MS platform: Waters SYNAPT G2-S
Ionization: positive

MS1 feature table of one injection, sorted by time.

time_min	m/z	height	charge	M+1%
3.71	171.014	1.1e2	-	-
3.71	143.960	9.1e1	-	-
3.73	152.979	1.9e2	-	-
3.73	298.881	1.3e2	-	-
3.73	242.920	1.1e2	-	-
3.73	270.886	1.1e2	-	-
3.73	171.978	1.1e2	-	-
3.73	154.968	9.9e1	-	-
3.75	112.052	1.2e2	-	-
3.75	272.932	1.1e2	-	-
3.75	214.012	9.4e1	-	-
3.76	189.962	1.7e2	-	-
3.76	192.139	1.6e2	-	-
3.76	282.221	1.3e2	-	-
3.76	276.899	1.2e2	-	-
3.76	212.965	1.1e2	-	-
3.78	234.934	1.6e2	-	-
3.78	245.185	1.4e2	-	-
3.78	160.917	1.4e2	-	-
3.78	172.977	1.2e2	-	-
3.78	217.859	1.2e2	-	-
3.78	226.923	1.1e2	-	-
3.78	201.866	9.6e1	-	-
3.78	224.924	9.4e1	-	-
3.78	306.881	9.0e1	-	-
3.80	240.889	1.8e2	-	-
3.80	153.004	1.3e2	-	-
3.80	248.968	1.0e2	-	-
3.80	173.931	9.8e1	-	-
3.81	159.117	3.1e2	-	-
3.81	168.924	1.4e2	-	-
3.81	297.874	1.2e2	-	-
3.81	273.891	1.2e2	-	-
3.81	225.110	1.1e2	-	-
3.81	201.888	1.1e2	-	-
3.81	183.933	1.0e2	-	-
3.83	218.108	2.4e2	-	-
3.83	233.078	1.8e2	-	-
3.83	229.895	1.4e2	-	-
3.83	224.928	1.3e2	-	-
3.83	203.938	1.2e2	-	-
3.83	117.960	1.2e2	-	-
3.83	194.908	1.1e2	-	-
3.83	281.050	1.0e2	-	-
3.83	211.930	9.4e1	-	-
3.86	284.893	1.5e2	-	-
3.86	186.923	1.3e2	-	-
3.86	277.122	1.3e2	-	-
3.86	277.873	1.3e2	-	-
3.86	237.938	1.2e2	-	-
3.86	181.932	1.1e2	-	-
3.86	316.867	1.0e2	-	-
3.88	165.983	1.6e2	-	-
3.88	244.935	1.6e2	-	-
3.88	162.937	1.6e2	-	-
3.88	291.863	1.1e2	-	-
3.88	380.225	1.0e2	-	-
3.88	129.979	1.0e2	-	-
3.89	217.104	2.3e3	-	-
3.89	115.964	2.3e2	-	-
3.89	158.979	1.3e2	-	-
3.89	144.080	1.2e2	-	-
3.89	102.970	9.7e1	-	-
3.89	148.962	9.3e1	-	-
3.91	292.897	1.2e2	-	-
3.91	146.981	1.2e2	-	-
3.91	225.913	1.2e2	-	-
3.91	365.105	1.1e2	-	-
3.91	287.888	1.1e2	-	-
3.91	137.986	9.5e1	-	-
3.93	211.940	2.0e2	-	-
3.93	279.865	1.4e2	-	-
3.93	299.295	1.3e2	-	-
3.93	239.958	1.2e2	-	-
3.93	180.067	1.1e2	-	-
3.93	172.942	1.1e2	-	-
3.94	190.945	1.9e2	-	-
3.94	131.083	1.4e2	-	-
3.94	186.963	1.2e2	-	-
3.94	119.090	1.0e2	-	-
3.96	184.969	4.7e2	-	-
3.96	154.942	3.9e2	-	-
3.96	391.281	1.3e2	-	-
3.96	233.081	1.2e2	-	-
3.96	298.884	1.2e2	-	-
3.96	186.184	1.1e2	-	-
3.96	231.898	1.1e2	-	-
3.96	210.902	9.4e1	-	-
3.98	233.101	1.3e2	-	-
4.01	391.285	2.2e2	-	-
4.01	145.990	1.5e2	-	-
4.01	175.971	1.3e2	-	-
4.01	163.000	1.2e2	-	-
4.01	156.076	1.0e2	-	-
4.01	159.103	9.6e1	-	-
4.01	163.112	9.5e1	-	-
4.01	328.877	9.4e1	-	-
4.02	192.948	2.3e2	-	-
4.02	155.154	1.4e2	-	-
4.02	281.050	1.4e2	-	-
4.02	201.886	1.1e2	-	-
4.02	176.980	9.5e1	-	-
4.02	183.921	9.4e1	-	-
4.04	286.921	1.6e2	-	-
4.04	141.071	1.2e2	-	-
4.04	231.901	1.2e2	-	-
4.04	318.052	9.8e1	-	-
4.04	260.891	9.7e1	-	-
4.06	218.868	2.0e2	-	-
4.06	259.115	1.4e2	-	-
4.06	336.865	1.3e2	-	-
4.06	275.889	1.3e2	-	-
4.06	295.896	9.3e1	-	-
4.06	201.073	9.1e1	-	-
4.07	277.125	2.0e2	-	-
4.07	203.939	1.4e2	-	-
4.07	212.016	1.3e2	-	-
4.07	191.143	1.3e2	-	-
4.07	393.218	1.2e2	-	-
4.07	299.923	1.0e2	-	-
4.07	102.949	9.3e1	-	-
4.09	103.956	1.5e2	-	-
4.09	165.983	1.4e2	-	-
4.09	233.098	1.2e2	-	-
4.09	276.896	1.1e2	-	-
4.09	158.154	1.1e2	-	-
4.11	268.911	2.2e2	-	-
4.11	238.896	1.4e2	-	-
4.11	212.963	1.2e2	-	-
4.11	262.861	1.0e2	-	-
4.11	218.937	1.0e2	-	-
4.11	191.920	9.3e1	-	-
4.11	217.861	9.2e1	-	-
4.12	213.923	1.9e2	-	-
4.12	235.169	1.6e2	-	-
4.12	112.053	1.6e2	-	-
4.12	212.016	1.3e2	-	-
4.12	137.987	1.2e2	-	-
4.12	194.938	1.2e2	-	-
4.12	304.900	1.1e2	-	-
4.12	527.243	1.0e2	-	-
4.15	148.019	1.9e2	-	-
4.15	186.966	1.8e2	-	-
4.15	210.950	1.6e2	-	-
4.15	247.892	1.5e2	-	-
4.15	240.884	1.4e2	-	-
4.15	231.892	1.4e2	-	-
4.15	282.222	1.1e2	-	-
4.15	129.954	1.0e2	-	-
4.15	205.930	9.3e1	-	-
4.17	154.990	2.8e2	-	-
4.17	270.916	1.4e2	-	-
4.17	234.930	1.2e2	-	-
4.17	237.907	1.1e2	-	-
4.17	203.052	1.1e2	-	-
4.17	139.050	1.1e2	-	-
4.17	226.924	1.0e2	-	-
4.17	242.922	1.0e2	-	-
4.19	233.077	1.4e2	-	-
4.19	209.928	1.4e2	-	-
4.19	311.129	1.3e2	-	-
4.19	220.180	1.2e2	-	-
4.19	264.871	1.2e2	-	-
4.19	215.088	1.1e2	-	-
4.19	298.885	1.1e2	-	-
4.19	199.943	9.8e1	-	-
4.20	195.121	2.2e2	-	-
4.20	134.040	1.5e2	-	-
4.20	297.876	1.4e2	-	-
4.20	237.939	1.3e2	-	-
4.20	208.133	1.2e2	-	-
4.20	259.116	1.2e2	-	-
4.20	187.924	1.1e2	-	-
4.20	194.934	1.0e2	-	-
4.22	276.906	1.7e2	-	-
4.22	121.971	1.1e2	-	-
4.22	256.899	9.6e1	-	-
4.22	157.976	9.5e1	-	-
4.22	287.891	9.2e1	-	-
4.24	275.110	1.6e2	-	-
4.24	293.109	1.5e2	-	-
4.24	225.108	1.5e2	-	-
4.24	191.917	1.4e2	-	-
4.24	129.979	1.1e2	-	-
4.24	318.051	1.0e2	-	-
4.24	186.961	1.0e2	-	-
4.24	230.143	9.6e1	-	-
4.24	302.855	9.0e1	-	-
4.25	114.091	2.1e2	-	-
4.25	211.940	1.9e2	-	-
4.25	238.896	1.3e2	-	-
4.25	189.937	1.2e2	-	-
4.25	231.084	1.1e2	-	-
4.25	206.118	1.0e2	-	-
4.25	296.908	9.4e1	-	-
4.27	142.963	2.2e2	-	-
4.27	234.950	2.0e2	-	-
4.27	284.207	1.7e2	-	-
4.27	288.922	1.4e2	-	-
4.27	147.031	1.1e2	-	-
